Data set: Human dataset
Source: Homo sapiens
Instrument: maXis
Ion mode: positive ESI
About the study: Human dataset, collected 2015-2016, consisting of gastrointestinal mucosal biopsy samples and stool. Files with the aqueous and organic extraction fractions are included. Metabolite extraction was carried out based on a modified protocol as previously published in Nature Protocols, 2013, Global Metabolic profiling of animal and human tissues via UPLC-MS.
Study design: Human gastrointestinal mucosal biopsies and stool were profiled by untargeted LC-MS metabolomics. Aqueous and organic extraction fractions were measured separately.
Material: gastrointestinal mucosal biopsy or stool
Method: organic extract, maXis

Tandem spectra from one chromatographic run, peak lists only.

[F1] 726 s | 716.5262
#Product m/z,I(rel)
137.134,0.04
139.111,0.05
184.073,1.00
219.215,0.04
239.235,0.06
265.257,0.06
282.279,0.06
319.256,0.05
337.275,0.06
339.291,0.20
340.293,0.09
378.275,0.07
575.503,0.55
576.507,0.20
577.519,0.40
578.328,0.04
578.522,0.14
579.531,0.07

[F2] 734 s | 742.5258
#Product m/z,I(rel)
95.083,0.06
109.098,0.05
121.098,0.04
184.070,0.59
263.232,0.08
265.247,0.08
267.264,0.11
306.273,0.06
308.290,0.05
310.305,0.05
337.268,0.05
339.284,0.05
341.301,0.07
601.508,0.15
602.512,0.08
603.523,0.95
604.528,0.28
605.539,1.00

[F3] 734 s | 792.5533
#Product m/z,I(rel)
123.112,0.02
124.997,0.02
146.978,0.03
184.070,1.00
185.073,0.13
186.074,0.04
265.247,0.03
267.264,0.02
339.286,0.02
341.299,0.03
352.281,0.04
605.538,0.40
606.542,0.20
607.543,0.03
735.514,0.06
736.513,0.03
789.603,0.04
790.608,0.03

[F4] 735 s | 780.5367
#Product m/z,I(rel)
146.978,0.70
184.069,1.00
185.071,0.06
387.281,0.06
389.297,0.37
390.298,0.10
392.284,0.06
575.488,0.23
576.493,0.06
577.509,0.06
579.518,0.07
597.471,0.41
598.474,0.12
601.501,0.09
721.462,0.26
722.463,0.18
725.498,0.06
780.532,0.45

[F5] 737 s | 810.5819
#Product m/z,I(rel)
124.998,0.02
146.979,0.22
184.070,1.00
185.073,0.05
186.075,0.03
207.995,0.06
603.524,0.02
605.536,0.07
606.539,0.04
625.505,0.05
626.509,0.02
627.521,0.14
628.527,0.06
749.494,0.03
751.512,0.10
752.516,0.05
808.569,0.10
810.582,0.18

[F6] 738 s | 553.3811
#Product m/z,I(rel)
123.125,0.02
137.129,0.02
161.065,0.02
181.102,0.03
201.017,0.02
201.198,0.02
263.194,0.14
309.685,0.02
312.171,0.02
312.208,0.02
313.176,1.00
314.178,0.22
315.174,0.10
317.183,0.02
366.927,0.02
437.902,0.02
511.362,0.03
553.381,0.47

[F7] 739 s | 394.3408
#Product m/z,I(rel)
133.085,0.01
134.094,0.17
135.096,0.02
143.002,0.01
187.024,0.01
189.002,0.01
199.021,0.01
202.039,0.01
213.847,0.01
246.995,0.01
250.160,0.01
252.178,0.01
262.250,0.01
290.220,0.01
322.250,0.03
323.256,0.04
324.253,0.01
394.341,1.00

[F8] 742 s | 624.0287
#Product m/z,I(rel)
393.966,0.03
413.974,0.03
415.969,0.02
455.984,0.03
475.988,0.04
477.986,0.05
540.001,0.12
541.004,0.02
558.012,0.05
622.025,1.00
624.030,0.03

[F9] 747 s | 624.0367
#Product m/z,I(rel)
331.956,0.02
351.961,0.02
393.971,0.04
413.980,0.03
415.975,0.03
455.989,0.03
475.997,0.03
477.994,0.06
540.008,0.14
541.013,0.02
558.020,0.05
622.033,1.00
624.034,0.03

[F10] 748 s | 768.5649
#Product m/z,I(rel)
93.071,0.04
95.085,0.03
109.103,0.04
120.969,0.05
125.004,0.06
146.984,0.03
164.011,0.24
184.076,1.00
185.080,0.04
605.559,0.13
606.559,0.05
627.545,0.19
628.540,0.11
629.558,0.14
630.568,0.07
631.575,0.09
725.522,0.05
768.563,0.11

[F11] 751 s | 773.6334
#Product m/z,I(rel)
95.083,0.02
104.110,0.02
123.118,0.04
125.003,0.04
131.038,0.02
164.010,0.03
184.076,1.00
185.079,0.11
186.081,0.04
306.281,0.02
629.564,0.05
630.566,0.03
631.576,0.15
632.579,0.12
633.580,0.02
731.510,0.03
770.624,0.03
773.635,0.04

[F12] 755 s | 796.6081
#Product m/z,I(rel)
125.000,0.05
146.985,0.09
184.077,1.00
185.078,0.11
186.080,0.06
187.150,0.05
210.225,0.05
265.270,0.06
341.309,0.08
358.321,0.05
605.563,0.09
606.560,0.08
607.563,0.06
655.576,0.20
656.579,0.16
657.589,0.05
659.612,0.05
794.632,0.07

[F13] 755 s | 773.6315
#Product m/z,I(rel)
91.057,0.03
95.086,0.05
120.967,0.04
125.002,0.03
184.076,1.00
185.078,0.12
265.257,0.04
267.278,0.04
274.094,0.04
336.333,0.03
337.284,0.04
339.295,0.05
629.556,0.10
630.562,0.05
631.575,0.38
632.578,0.15
633.580,0.08
634.594,0.05

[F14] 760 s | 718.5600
#Product m/z,I(rel)
109.103,0.14
111.123,0.10
112.120,0.09
113.124,0.15
184.077,1.00
185.081,0.18
239.245,0.21
265.257,0.14
305.989,0.09
313.287,0.12
339.297,0.16
340.307,0.14
378.286,0.16
575.514,0.17
576.607,0.10
577.531,0.91
578.534,0.56
579.541,0.12

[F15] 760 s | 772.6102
#Product m/z,I(rel)
95.088,0.06
120.968,0.09
133.108,0.06
135.118,0.07
163.156,0.10
184.078,1.00
185.081,0.18
194.058,0.06
267.280,0.07
338.365,0.06
365.310,0.07
627.583,0.08
628.557,0.09
629.569,0.10
630.572,0.11
631.585,0.28
632.585,0.20
633.596,0.07

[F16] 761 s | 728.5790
#Product m/z,I(rel)
109.102,0.16
165.162,0.12
184.079,0.15
263.237,0.24
295.327,0.12
306.292,0.12
307.306,0.13
337.048,0.11
337.284,1.00
338.290,0.12
339.298,0.33
340.301,0.25
363.296,0.22
366.213,0.11
392.301,0.18
587.554,0.15
588.563,0.12
725.544,0.12

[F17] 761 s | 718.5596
#Product m/z,I(rel)
95.089,0.11
109.103,0.09
123.121,0.18
184.078,1.00
227.207,0.07
299.179,0.07
307.300,0.08
308.306,0.09
339.300,0.19
339.344,0.08
340.296,0.18
341.306,0.07
360.303,0.07
577.535,0.86
578.540,0.20
579.547,0.11
715.537,0.07
716.589,0.11

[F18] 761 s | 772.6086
#Product m/z,I(rel)
92.060,0.06
98.107,0.06
107.091,0.06
121.109,0.06
164.013,0.09
184.079,1.00
185.079,0.18
263.241,0.06
277.235,0.06
337.285,0.13
590.583,0.05
601.520,0.06
627.553,0.07
629.569,0.07
631.582,0.32
632.590,0.13
633.591,0.06
772.612,0.07

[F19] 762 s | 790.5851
#Product m/z,I(rel)
184.080,1.00
185.083,0.06
186.083,0.03
265.262,0.03
267.276,0.03
341.317,0.03
352.296,0.03
605.571,0.29
606.574,0.14
607.578,0.02
788.641,0.06

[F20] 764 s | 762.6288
#Product m/z,I(rel)
104.111,0.03
121.113,0.04
146.987,0.03
163.017,0.03
166.074,0.03
184.010,0.04
184.081,1.00
185.084,0.11
186.087,0.03
388.307,0.04
393.321,0.04
434.461,0.04
435.215,0.04
524.398,0.04
577.544,0.10
579.548,0.05
759.594,0.03
760.617,0.04

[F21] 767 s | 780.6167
#Product m/z,I(rel)
95.091,0.09
119.088,0.08
129.075,0.23
131.090,0.10
175.113,0.11
184.080,0.30
185.075,0.10
194.212,0.10
209.203,0.10
295.331,0.09
328.117,0.09
330.297,0.09
389.318,1.00
390.322,0.41
392.305,0.17
420.328,0.11
466.344,0.10
641.595,0.10

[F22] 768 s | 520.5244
#Product m/z,I(rel)
131.114,0.07
139.820,0.05
184.077,0.05
198.226,0.06
211.217,0.05
250.250,0.06
252.273,0.14
264.276,1.00
265.281,0.35
269.121,0.06
282.287,0.31
283.290,0.06
295.218,0.04
328.174,0.05
419.342,0.05
481.297,0.05
491.533,0.07
518.481,0.05

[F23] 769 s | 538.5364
#Product m/z,I(rel)
252.276,0.11
253.278,0.02
256.273,0.03
264.277,1.00
265.279,0.22
266.285,0.02
282.287,0.19
283.292,0.03
520.522,0.03

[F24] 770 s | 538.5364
#Product m/z,I(rel)
252.278,0.14
253.279,0.03
264.277,1.00
265.279,0.20
282.288,0.19
283.292,0.05
300.295,0.02
520.523,0.03

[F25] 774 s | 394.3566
#Product m/z,I(rel)
118.085,0.08
133.098,0.10
134.099,0.19
144.995,0.09
184.079,0.09
185.052,0.08
187.094,0.08
199.010,0.08
213.081,0.08
217.122,0.10
231.100,0.10
255.100,0.10
255.189,0.09
264.277,0.09
284.769,0.09
323.264,0.13
350.246,0.16
394.359,1.00

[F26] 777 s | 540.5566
#Product m/z,I(rel)
240.283,0.11
254.295,0.19
256.273,0.37
264.277,0.18
265.281,0.11
266.296,0.68
267.301,0.15
282.291,0.12
283.295,0.15
284.306,0.94
520.535,0.15
522.546,1.00
523.547,0.35
524.548,0.11
525.566,0.13
537.352,0.11
537.407,0.11
540.558,0.17

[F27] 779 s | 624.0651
#Product m/z,I(rel)
331.971,0.02
393.993,0.05
413.998,0.02
415.993,0.02
456.011,0.03
476.019,0.04
478.014,0.07
540.033,0.13
541.033,0.02
558.046,0.04
622.061,1.00
624.065,0.03

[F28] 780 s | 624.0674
#Product m/z,I(rel)
331.971,0.03
351.980,0.02
393.991,0.05
414.000,0.04
415.997,0.02
456.012,0.04
476.018,0.05
478.014,0.07
540.036,0.14
541.038,0.02
558.045,0.05
622.062,1.00
624.068,0.03

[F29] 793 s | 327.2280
#Product m/z,I(rel)
100.075,0.09
109.063,0.08
109.098,0.09
115.965,0.08
117.958,0.09
124.085,0.09
148.087,0.09
165.114,0.15
185.106,0.11
187.221,0.08
189.010,0.09
192.885,0.10
214.903,0.09
215.887,0.09
238.046,0.11
248.233,0.14
325.216,0.12
327.226,1.00

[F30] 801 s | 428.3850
#Product m/z,I(rel)
85.026,0.03
126.967,0.04
155.086,0.04
158.101,0.04
171.990,0.04
222.116,0.04
226.953,0.04
231.138,0.03
313.192,0.04
314.234,0.04
315.324,0.04
331.158,0.04
338.074,0.04
341.155,0.03
371.108,0.04
411.299,0.03
412.361,0.04
428.386,1.00
